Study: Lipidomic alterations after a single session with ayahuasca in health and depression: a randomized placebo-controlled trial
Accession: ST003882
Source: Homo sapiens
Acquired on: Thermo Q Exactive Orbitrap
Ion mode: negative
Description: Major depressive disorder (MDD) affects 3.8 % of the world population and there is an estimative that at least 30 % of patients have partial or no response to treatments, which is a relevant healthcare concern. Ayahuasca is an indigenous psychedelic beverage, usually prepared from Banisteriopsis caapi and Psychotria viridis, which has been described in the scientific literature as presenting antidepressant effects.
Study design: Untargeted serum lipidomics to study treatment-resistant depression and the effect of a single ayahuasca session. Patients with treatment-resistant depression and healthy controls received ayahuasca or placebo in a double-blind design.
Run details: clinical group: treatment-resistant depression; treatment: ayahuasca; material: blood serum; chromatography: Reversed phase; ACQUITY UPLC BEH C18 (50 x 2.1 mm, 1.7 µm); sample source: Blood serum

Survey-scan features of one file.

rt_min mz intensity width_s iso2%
7.22 412.950 8.1e4 29 -
7.23 253.144 7.5e4 36 -
7.25 295.920 1.6e5 142 -
7.25 146.972 1.4e5 113 -
7.25 169.123 7.5e4 18 -
7.25 356.977 7.1e4 21 -
7.26 141.012 1.4e5 10 -
7.26 316.925 7.0e4 10 -
7.26 361.012 6.8e4 5 -
7.27 146.960 1.2e5 9 -
7.27 172.106 9.2e4 13 -
7.27 470.260 6.8e4 26 -
7.27 271.191 6.5e4 9 -
7.28 188.898 1.7e5 115 -
7.28 229.108 6.6e4 26 -
7.29 465.335 1.2e5 14 -
7.29 209.004 8.3e4 16 -
7.29 298.247 7.7e4 15 -
7.29 423.384 7.4e4 4 -
7.31 334.897 2.0e5 110 -
7.31 572.805 9.7e4 9 -
7.32 331.176 8.5e4 28 -
7.32 371.171 8.5e4 16 -
7.32 136.863 8.2e4 51 -
7.32 189.980 7.4e4 28 -
7.33 375.894 1.1e5 54 -
7.33 568.226 7.8e4 5 -
7.33 280.236 7.4e4 21 -
7.34 113.024 7.9e4 13 -
7.34 131.061 6.8e4 13 -
7.36 146.960 1.2e5 9 -
7.36 111.020 6.8e4 9 -
7.37 393.905 1.1e5 10 -
7.37 406.936 8.4e4 15 -
7.38 433.955 1.0e5 10 -
7.38 391.316 6.7e4 13 -
7.38 356.977 6.6e4 4 -
7.39 614.984 1.0e5 22 -
7.39 182.989 6.9e4 12 -
7.40 245.103 8.6e4 13 -
7.40 129.019 8.4e4 24 -
7.40 140.986 8.3e4 19 -
7.42 452.072 9.5e4 11 -
7.42 301.077 6.6e4 8 -
7.43 145.087 9.3e4 46 -
7.44 216.004 1.3e5 14 -
7.44 231.087 1.2e5 23 -
7.44 259.119 1.1e5 8 -
7.44 300.263 1.0e5 15 -
7.44 229.144 8.8e4 63 -
7.44 116.329 6.8e4 7 -
7.44 188.972 6.7e4 23 -
7.45 217.014 2.7e5 10 -
7.45 483.310 1.2e5 7 -
7.45 375.166 1.0e5 23 -
7.45 375.293 8.4e4 38 -
7.45 157.994 6.9e4 24 -
7.47 689.557 3.1e5 6 -
7.47 513.302 2.8e5 11 -
7.47 400.306 2.1e5 7 -
7.47 104.332 1.9e5 7 -
7.47 248.080 1.5e5 7 -
7.47 318.037 1.2e5 39 -
7.47 139.007 1.2e5 8 -
7.47 639.264 1.1e5 10 -
7.47 330.947 1.0e5 44 -
7.47 389.077 1.0e5 11 -
7.47 431.029 9.4e4 7 -
7.47 327.254 9.3e4 24 -
7.47 183.033 8.6e4 50 -
7.47 423.384 8.1e4 15 -
7.47 213.114 7.6e4 33 -
7.48 417.545 2.7e5 7 -
7.48 141.011 2.5e5 26 -
7.48 496.313 2.2e5 11 -
7.48 445.257 2.2e5 7 -
7.48 531.284 2.0e5 8 -
7.48 125.900 1.8e5 5 -
7.48 134.865 1.6e5 25 -
7.48 187.134 1.5e5 8 -
7.48 131.071 1.5e5 8 -
7.48 300.081 1.3e5 12 -
7.48 140.972 1.3e5 18 -
7.48 125.043 1.3e5 21 -
7.48 141.092 1.3e5 10 -
7.48 542.301 1.1e5 7 -
7.48 172.106 1.0e5 8 -
7.48 415.234 9.7e4 23 -
7.48 175.098 9.4e4 33 -
7.48 183.005 9.3e4 13 -
7.48 127.996 8.3e4 6 -
7.48 287.045 7.6e4 6 -
7.48 283.192 7.2e4 16 -
7.48 100.934 6.9e4 5 -
7.49 132.868 2.7e5 181 -
7.49 417.090 2.4e5 7 -
7.49 510.329 1.7e5 9 -
7.49 641.573 1.3e5 6 -
7.49 225.113 1.3e5 13 -
7.49 213.015 1.2e5 7 -
7.49 257.103 1.2e5 9 -
7.49 418.912 1.0e5 8 -
7.49 333.156 7.0e4 9 -
7.50 280.974 3.8e5 12 -
7.50 202.029 2.4e5 10 -
7.50 417.102 1.8e5 8 -
7.50 282.971 1.7e5 15 -
7.50 141.061 1.3e5 60 -
7.50 142.012 1.2e5 24 -
7.50 229.108 1.1e5 7 -
7.50 246.994 9.6e4 78 -
7.50 127.076 9.4e4 27 -
7.50 508.356 9.1e4 11 -
7.50 117.056 8.6e4 24 -
7.50 298.156 8.5e4 9 -
7.50 301.011 8.4e4 7 -
7.52 250.982 4.2e5 104 -
7.52 541.323 2.4e5 10 -
7.52 141.024 2.3e5 10 -
7.52 126.905 1.5e5 14 -
7.52 431.229 1.0e5 23 -
7.52 301.130 7.7e4 15 -
7.52 176.981 7.1e4 18 -
7.53 123.056 7.8e4 8 -
7.53 223.028 7.5e4 15 -
7.53 256.958 6.9e4 13 -
7.54 385.971 1.0e5 27 -
7.54 140.986 7.3e4 6 -
7.55 141.023 2.3e5 21 -
7.55 360.017 8.3e4 13 -
7.55 274.962 6.6e4 20 -
7.56 236.953 1.0e5 26 -
7.56 469.312 6.5e4 4 -
7.58 378.985 6.6e4 8 -
7.58 508.813 6.6e4 7 -
7.59 141.011 2.4e5 15 -
7.59 469.885 1.1e5 24 -
7.59 381.337 7.9e4 4 -
7.60 467.286 1.5e5 10 -
7.60 348.876 1.3e5 36 -
7.60 118.041 9.2e4 13 -
7.61 355.978 3.8e5 25 -
7.61 394.981 7.4e4 13 -
7.61 230.028 7.2e4 11 -
7.61 131.035 7.0e4 7 -
7.61 111.020 6.6e4 8 -
7.63 197.963 1.2e5 32 -
7.63 253.144 8.6e4 13 -
7.64 113.061 1.1e5 45 -
7.64 301.166 6.9e4 5 -
7.65 216.918 1.1e5 20 -
7.65 301.011 7.7e4 9 -
7.65 359.208 7.0e4 7 -
7.66 217.014 1.9e5 4 -
7.66 188.035 1.3e5 47 -
7.68 365.889 9.3e4 29 -
7.68 171.020 9.2e4 28 -
7.68 127.996 8.2e4 8 -
7.68 345.192 6.8e4 10 -
7.68 459.261 6.7e4 12 -
7.69 190.895 1.1e5 20 -
7.69 226.145 6.9e4 10 -
7.70 148.970 2.0e5 26 -
7.70 130.992 1.4e5 11 -
7.70 161.046 8.6e4 37 -
7.70 256.919 8.2e4 27 -
7.70 442.866 7.9e4 16 -
7.70 237.950 7.6e4 12 -
7.71 209.969 3.7e5 33 -
7.71 131.061 7.2e4 13 -
7.72 146.971 9.9e4 16 -
7.72 217.087 9.0e4 13 -
7.72 193.087 8.1e4 4 -
7.72 141.027 7.4e4 8 -
7.74 433.955 1.0e5 26 -
7.74 136.017 8.2e4 8 -
7.74 165.041 7.7e4 27 -
7.74 113.024 7.4e4 12 -
7.75 216.994 1.7e5 10 -
7.75 146.961 1.0e5 13 -
7.75 403.197 7.0e4 16 -
7.76 283.191 7.9e4 7 -
7.77 393.905 1.2e5 21 -
7.79 274.972 3.0e5 34 -
7.79 436.859 7.1e4 10 -
7.79 377.004 7.1e4 8 -
7.79 314.873 6.6e4 7 -
7.80 356.977 7.6e4 14 -
7.81 373.897 1.5e5 21 -
7.81 140.972 1.2e5 27 -
7.81 330.956 1.1e5 72 -
7.81 301.129 7.8e4 7 -
7.81 229.144 7.6e4 6 -
7.81 387.203 7.1e4 4 -
7.82 390.295 1.8e5 6 -
7.82 243.124 1.3e5 19 -
7.82 157.051 9.2e4 24 -
7.82 352.949 8.9e4 35 -
7.84 217.014 1.8e5 4 -
7.84 817.579 7.7e4 6 -
